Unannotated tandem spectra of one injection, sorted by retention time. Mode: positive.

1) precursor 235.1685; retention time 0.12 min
59.058:9 121.053:16 138.035:7 153.073:7 160.994:13 176.184:11 178.927:36 193.088:12 198.828:8 217.239:100

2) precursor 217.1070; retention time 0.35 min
64.081:4 107.013:13 128.897:15 155.016:37 158.023:19 172.964:100 175.017:4 175.955:26 198.961:61 203.135:9

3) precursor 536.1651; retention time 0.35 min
147.066:14 149.045:43 221.084:15 223.063:13 281.051:100 299.062:68 341.014:16 344.976:18 359.022:12 415.037:42

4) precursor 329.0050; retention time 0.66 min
80.902:6 174.973:4 177.071:11 189.027:5 213.076:8 251.023:38 252.876:100 285.059:4 294.359:7 311.090:15

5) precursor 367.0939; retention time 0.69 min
122.992:12 286.227:10 293.264:13 307.839:12 308.990:100 321.915:12 340.137:29 349.148:37 350.025:8 358.331:23

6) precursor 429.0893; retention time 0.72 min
269.286:12 271.232:12 285.022:11 318.897:100 340.954:83 342.043:11 358.941:13 369.193:13 371.150:13 411.101:24

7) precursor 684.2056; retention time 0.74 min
295.032:9 341.060:15 355.128:41 429.114:100 430.060:11 570.215:8 586.124:7 658.742:8 665.965:8 666.930:11

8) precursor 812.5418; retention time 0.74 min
207.948:34 222.060:9 341.697:11 351.343:8 354.234:12 605.613:19 606.696:11 627.649:100 724.853:12 725.602:20

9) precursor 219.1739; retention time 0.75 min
127.156:3 130.002:3 141.001:6 158.905:5 158.912:5 192.192:3 212.749:4 219.174:100

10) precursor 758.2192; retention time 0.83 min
280.988:80 298.912:41 341.055:16 355.274:24 415.001:29 429.093:37 503.062:100 657.324:10 696.487:21 740.197:17

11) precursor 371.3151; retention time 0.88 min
111.047:14 128.981:43 147.058:25 241.116:17 259.062:68 269.312:13 353.410:15 354.333:14 355.166:100 356.212:15

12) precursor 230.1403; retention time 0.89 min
101.084:2 185.990:2 185.999:2 230.140:100

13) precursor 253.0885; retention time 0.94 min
99.015:11 101.072:13 111.089:16 128.895:20 150.982:13 174.972:29 193.084:40 197.205:14 211.000:17 235.248:100

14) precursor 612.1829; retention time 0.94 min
354.947:31 356.130:56 357.045:100 383.256:9 527.784:15 552.179:9 566.851:12 567.972:29 595.117:19 595.847:17

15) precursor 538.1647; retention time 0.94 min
194.107:3 281.068:12 283.076:19 447.137:4 452.975:6 478.259:9 494.067:4 505.235:41 520.513:17 521.148:100

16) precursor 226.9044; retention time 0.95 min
113.104:8 127.989:15 135.036:15 139.097:8 153.023:16 169.189:23 183.045:7 195.078:8 209.150:100 210.028:31

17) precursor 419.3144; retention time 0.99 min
127.083:29 255.039:36 275.155:48 297.130:31 320.978:27 322.822:28 359.048:65 360.135:29 374.201:33 401.104:100

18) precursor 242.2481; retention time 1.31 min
139.066:5 143.873:7 150.145:7 169.974:7 178.212:5 183.065:10 200.115:11 200.902:6 224.160:54 225.138:100

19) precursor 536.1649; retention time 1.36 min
147.065:18 149.045:55 221.084:10 223.062:10 281.051:100 299.062:73 326.963:10 341.015:13 344.973:13 415.036:49

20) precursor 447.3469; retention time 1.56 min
99.128:23 141.171:100 149.087:22 228.227:13 289.173:84 290.924:12 307.173:27 428.966:18 430.163:22 431.157:86

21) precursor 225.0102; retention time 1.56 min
97.135:8 143.163:8 155.051:6 163.205:7 166.051:6 168.933:7 179.205:17 189.129:8 205.232:9 207.187:100

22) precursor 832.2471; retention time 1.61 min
255.011:13 281.178:24 355.140:100 503.350:7 576.708:22 741.568:13 745.655:47 758.614:8 815.014:4

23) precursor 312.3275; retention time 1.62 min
208.181:28 226.860:29 253.269:36 255.250:33 259.316:24 267.259:21 267.958:28 277.222:33 294.282:77 295.260:100

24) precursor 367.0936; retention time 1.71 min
151.028:11 175.160:14 271.113:8 281.223:8 282.984:11 307.010:9 309.013:100 322.876:11 340.146:21 349.266:25

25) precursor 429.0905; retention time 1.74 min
208.867:12 269.227:8 318.939:57 340.997:100 342.155:10 359.025:15 360.896:8 371.222:7 383.281:10 385.054:8

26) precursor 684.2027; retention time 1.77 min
221.059:4 239.003:3 341.102:12 355.011:20 371.263:5 429.147:100 429.856:5 641.590:3 667.200:8 675.494:8

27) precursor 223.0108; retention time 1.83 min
97.087:4 144.977:6 147.101:5 163.140:21 181.043:14 187.133:6 205.080:100 207.044:27

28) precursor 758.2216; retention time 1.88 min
281.013:62 299.018:24 355.299:14 428.913:39 445.009:13 503.193:100 671.536:17 687.476:11 698.144:17 716.127:12

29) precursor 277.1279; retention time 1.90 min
161.158:15 203.024:47 205.158:8 217.031:14 221.235:10 231.242:9 236.841:8 241.109:7 249.240:7 259.168:100

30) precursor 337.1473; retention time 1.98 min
181.020:13 197.221:18 199.006:8 263.852:19 266.166:20 275.091:11 277.113:25 296.957:32 301.196:22 319.229:100

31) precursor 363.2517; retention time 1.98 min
98.987:8 119.000:8 149.113:13 187.168:13 193.051:7 265.028:10 273.230:7 291.111:9 344.983:100 346.388:17

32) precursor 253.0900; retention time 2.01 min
121.068:17 123.119:12 175.143:12 177.956:12 193.157:13 195.102:8 197.176:11 207.207:28 211.199:7 235.237:100

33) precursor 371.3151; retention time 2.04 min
129.006:38 146.953:32 223.144:9 241.109:39 259.247:100 283.954:9 310.176:12 350.984:6 353.158:11 355.100:82

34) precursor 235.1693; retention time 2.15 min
137.055:25 143.011:5 172.842:12 179.072:91 189.197:10 191.104:13 193.006:22 208.940:22 217.152:100 218.183:21

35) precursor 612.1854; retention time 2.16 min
221.156:8 267.131:9 355.167:32 356.315:46 357.097:100 505.025:8 539.993:11 579.347:12 595.184:19 603.489:9

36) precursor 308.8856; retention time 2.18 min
150.049:10 182.890:15 193.106:11 224.986:15 249.200:17 251.207:32 262.826:8 272.194:9 282.173:13 291.180:100

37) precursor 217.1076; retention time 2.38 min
89.019:9 110.853:9 130.098:5 155.158:100 158.096:5 172.121:11 173.116:51 175.069:4 176.153:19 199.081:46

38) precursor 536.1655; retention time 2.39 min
147.066:16 149.045:51 221.084:14 223.064:12 281.051:100 299.062:63 326.966:12 341.016:13 344.975:15 415.036:54

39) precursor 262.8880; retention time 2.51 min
142.938:41 164.920:100 262.888:15

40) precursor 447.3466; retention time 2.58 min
85.053:18 141.100:73 148.938:11 289.234:72 307.239:38 327.294:13 402.777:8 429.131:33 430.436:41 431.195:100

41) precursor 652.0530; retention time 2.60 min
142.026:48 270.152:9 369.127:19 449.101:100 508.273:11 530.346:42 547.586:14 554.036:71 634.886:41 635.709:19

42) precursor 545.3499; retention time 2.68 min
357.130:21 372.988:51 415.117:20 481.280:19 513.394:17 527.393:100 528.319:25 531.789:18 533.877:50 536.918:29

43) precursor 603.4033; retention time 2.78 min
265.254:3 522.405:3 545.398:100 558.397:6 559.333:3 567.190:4 568.379:3 585.469:24 586.515:5 595.093:10

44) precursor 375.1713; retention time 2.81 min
263.047:46 319.109:100 375.172:57

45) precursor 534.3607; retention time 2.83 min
320.116:3 375.172:15 376.175:67 377.178:84 431.235:4 432.238:42 433.241:100 488.299:8 489.303:40 534.361:8

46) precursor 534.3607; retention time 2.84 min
431.402:4 432.336:16 433.329:21 487.658:8 488.436:56 489.390:100

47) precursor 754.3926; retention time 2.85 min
268.034:100 268.922:3 691.628:3 710.772:2 719.459:11 722.758:3 736.546:10 737.469:21

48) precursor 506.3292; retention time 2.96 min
320.112:8 321.116:9 330.999:2 375.172:13 376.175:70 377.178:100 432.238:14 433.240:52 489.300:7

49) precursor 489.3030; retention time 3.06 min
133.086:4 319.108:2 320.113:7 321.115:7 375.172:10 376.175:59 377.178:100 432.237:11 433.241:33 489.305:4

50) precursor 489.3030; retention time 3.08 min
376.178:7 377.206:10 431.506:4 432.320:27 433.261:100 444.324:2 480.892:4

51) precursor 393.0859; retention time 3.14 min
337.066:100 375.228:7 376.366:10 384.694:24

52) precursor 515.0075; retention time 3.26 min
104.992:32 186.995:100 268.999:47

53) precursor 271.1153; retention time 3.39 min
90.896:4 98.064:5 113.854:5 123.042:8 123.115:5 128.953:100 139.075:7 186.914:7 197.079:26 271.114:30

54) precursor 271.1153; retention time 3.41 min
113.065:46 123.163:20 125.019:22 126.938:37 152.875:26 187.032:27 197.019:86 239.144:79 253.204:100 254.255:63

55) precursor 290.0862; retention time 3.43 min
179.145:10 185.008:11 191.123:8 213.044:8 219.027:12 245.203:8 270.110:9 272.116:44 273.145:100 274.129:9

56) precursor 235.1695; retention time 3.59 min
81.058:7 105.971:11 128.955:5 133.096:12 134.974:8 157.119:31 179.065:15 189.156:20 199.183:7 217.187:100

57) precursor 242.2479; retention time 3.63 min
86.092:9 89.066:29 92.965:13 109.001:30 125.122:14 169.121:17 197.031:12 198.922:15 224.222:100 225.227:9

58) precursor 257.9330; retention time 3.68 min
104.041:35 140.185:11 155.164:11 185.210:11 202.145:17 213.197:13 226.056:16 239.248:11 240.266:100 241.255:59

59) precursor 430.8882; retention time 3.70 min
208.943:10 318.983:46 320.879:100 327.161:15 328.298:10 342.115:9 343.131:23 375.189:50 413.080:26 414.081:14

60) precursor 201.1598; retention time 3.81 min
74.085:61 102.044:12 111.046:9 138.003:53 153.109:15 156.064:33 168.074:17 171.089:100 183.105:53 184.112:11

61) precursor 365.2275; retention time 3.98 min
94.057:16 155.053:20 174.149:100 203.054:28 284.869:33 304.741:18 308.278:21

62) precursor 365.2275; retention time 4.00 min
159.111:24 174.148:99 175.113:18 183.195:21 243.200:57 302.996:24 305.238:25 315.381:50 347.308:100 348.318:17

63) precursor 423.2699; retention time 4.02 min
183.017:21 267.291:23 323.187:20 339.090:22 341.185:16 342.267:34 347.213:22 365.375:27 405.236:100 406.280:23

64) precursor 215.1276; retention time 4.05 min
74.067:44 96.969:100 99.060:12 121.091:19 123.049:50 138.079:13 155.023:22 156.107:24 197.067:23 198.160:18

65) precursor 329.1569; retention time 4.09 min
122.998:13 137.049:27 181.118:22 183.053:32 195.078:15 197.086:71 251.061:12 252.949:16 255.086:100 269.142:20

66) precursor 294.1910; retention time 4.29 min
123.120:7 130.969:6 170.099:11 210.170:5 231.146:6 236.125:12 241.154:5 259.214:22 276.195:82 277.222:100

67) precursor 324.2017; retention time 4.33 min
152.984:59 267.118:74 289.178:100 307.151:59 307.189:82

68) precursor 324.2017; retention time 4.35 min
125.062:9 210.018:8 237.232:18 247.182:13 251.164:13 253.084:8 289.224:12 290.248:24 306.165:100 307.278:77

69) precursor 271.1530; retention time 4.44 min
113.059:2 138.065:2 139.073:9 170.044:4 183.063:5 197.115:15 199.133:2 215.045:2 239.104:2 271.151:100

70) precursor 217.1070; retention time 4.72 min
111.057:6 142.172:10 155.071:66 159.149:8 161.142:13 173.090:61 175.178:14 189.123:7 199.219:100 200.125:61

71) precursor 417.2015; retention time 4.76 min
137.046:34 178.993:41 297.295:51 329.272:74 332.222:100 357.246:50 361.387:37 371.406:45 399.350:65 400.363:64

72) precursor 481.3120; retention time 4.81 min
157.012:20 215.056:11 353.414:13 369.221:21 387.261:34 405.274:100 407.481:9 423.409:45 437.182:7 463.408:20

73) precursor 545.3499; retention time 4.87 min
283.296:27 335.376:26 353.308:32 383.341:22 425.145:33 463.242:36 527.112:100 528.211:75 536.479:38 545.351:42

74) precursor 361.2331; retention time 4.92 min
91.978:19 129.025:19 253.185:14 268.167:16 269.247:17 286.180:19 316.270:23 326.284:25 343.257:100 344.246:20

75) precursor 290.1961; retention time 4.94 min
169.116:3 170.123:9 171.113:7 209.186:4 218.189:3 227.217:4 245.190:5 255.231:18 272.186:18 273.163:100

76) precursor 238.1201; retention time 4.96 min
154.119:2 156.116:100 180.186:30 182.095:2 185.149:5 192.111:4 203.158:28 203.910:3 220.163:56 221.143:84

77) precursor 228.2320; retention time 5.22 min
129.083:2 151.134:3 155.051:2 156.094:2 170.128:3 175.185:27 193.122:56 196.143:4 210.160:17 211.119:100

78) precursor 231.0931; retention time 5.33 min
69.032:5 149.086:10 149.936:8 171.100:10 175.076:76 189.097:7 195.114:7 203.060:33 213.131:15 214.182:100

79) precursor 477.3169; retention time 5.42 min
267.149:46 357.215:42 378.288:80 401.258:49 419.403:83 421.330:59 459.558:100 460.424:47 461.382:39 468.361:42

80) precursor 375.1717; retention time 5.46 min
263.047:46 319.109:100 375.172:54

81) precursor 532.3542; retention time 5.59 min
319.109:4 375.172:100 431.234:87 487.297:33 532.355:7

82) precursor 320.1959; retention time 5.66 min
99.049:31 115.024:12 139.095:15 237.204:14 263.169:32 264.159:72 285.133:11 288.255:14 302.321:85 303.333:100

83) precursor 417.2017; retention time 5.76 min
253.227:36 332.356:84 343.269:41 354.330:41 359.302:92 365.224:38 381.229:32 399.248:100 400.321:87 409.264:53

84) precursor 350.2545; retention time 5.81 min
220.196:59 224.218:69 237.000:27 283.283:30 290.032:24 292.226:100 293.130:20 303.151:23 332.348:89 333.298:49

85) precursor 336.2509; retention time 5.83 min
97.087:8 251.206:13 263.278:8 273.165:31 279.258:12 280.248:14 301.225:10 318.333:100 319.241:49 320.298:12

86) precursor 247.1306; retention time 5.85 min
124.036:21 148.998:10 151.017:13 177.168:21 187.072:21 189.184:34 201.162:36 205.123:21 219.165:39 229.146:100

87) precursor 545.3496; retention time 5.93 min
313.363:58 353.387:48 407.357:55 429.329:53 460.194:54 461.312:67 471.348:100 487.597:63 527.210:76 528.543:64

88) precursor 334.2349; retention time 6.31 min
232.152:6 236.171:7 247.183:7 250.204:19 280.906:8 293.154:5 306.269:24 316.323:100 317.367:14 325.870:5

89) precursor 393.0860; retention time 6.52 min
292.239:26 293.251:100 337.093:57 348.278:19 375.329:6 376.357:4

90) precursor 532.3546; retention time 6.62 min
319.109:4 375.172:100 431.234:90 487.297:32 532.355:5

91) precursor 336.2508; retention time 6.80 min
234.141:12 252.120:21 259.074:8 278.140:5 290.220:5 300.367:8 304.375:4 308.263:6 318.180:100 319.304:11

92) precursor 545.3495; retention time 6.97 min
170.195:26 253.194:41 294.303:21 353.293:29 429.439:28 469.498:20 471.561:48 485.547:42 527.463:100 528.227:35

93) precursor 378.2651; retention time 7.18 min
209.176:7 294.270:43 295.215:53 303.321:15 304.212:29 346.236:6 350.428:7 358.310:7 360.325:100 361.358:14

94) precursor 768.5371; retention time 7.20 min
121.069:35 309.993:36 438.321:36 465.235:100 485.201:76 670.461:55 763.969:36

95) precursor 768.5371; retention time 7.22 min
393.412:21 465.402:63 484.214:22 485.407:100 583.408:35 627.587:24 639.882:54 670.688:59 681.831:31 751.322:61

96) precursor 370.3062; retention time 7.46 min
239.124:6 256.144:7 286.121:8 307.049:9 310.206:6 313.149:7 334.302:100 352.172:26 353.288:24 355.214:9

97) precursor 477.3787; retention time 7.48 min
102.019:100 164.908:2 376.264:39 377.297:15 378.348:35 434.194:2 459.172:4 460.406:4

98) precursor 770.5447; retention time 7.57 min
466.340:46 486.370:100 487.302:35 504.263:72 668.742:41 673.458:54 685.284:39 698.460:31 713.344:35 753.683:42

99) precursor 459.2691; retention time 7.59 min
291.109:28 327.157:24 374.402:28 385.148:33 403.333:100 415.452:30 424.426:39 427.320:32 441.359:87 442.301:88

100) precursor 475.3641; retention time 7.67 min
100.112:49 376.259:100 475.363:16

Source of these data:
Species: Homo sapiens
MS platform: LTQ Orbitrap Velos
Treatment: MERS-CoV expressing RFP infection
Time: 12 hours
Method: lipidomics, positive mode
Material: Calu-3 2B4 cells
Study: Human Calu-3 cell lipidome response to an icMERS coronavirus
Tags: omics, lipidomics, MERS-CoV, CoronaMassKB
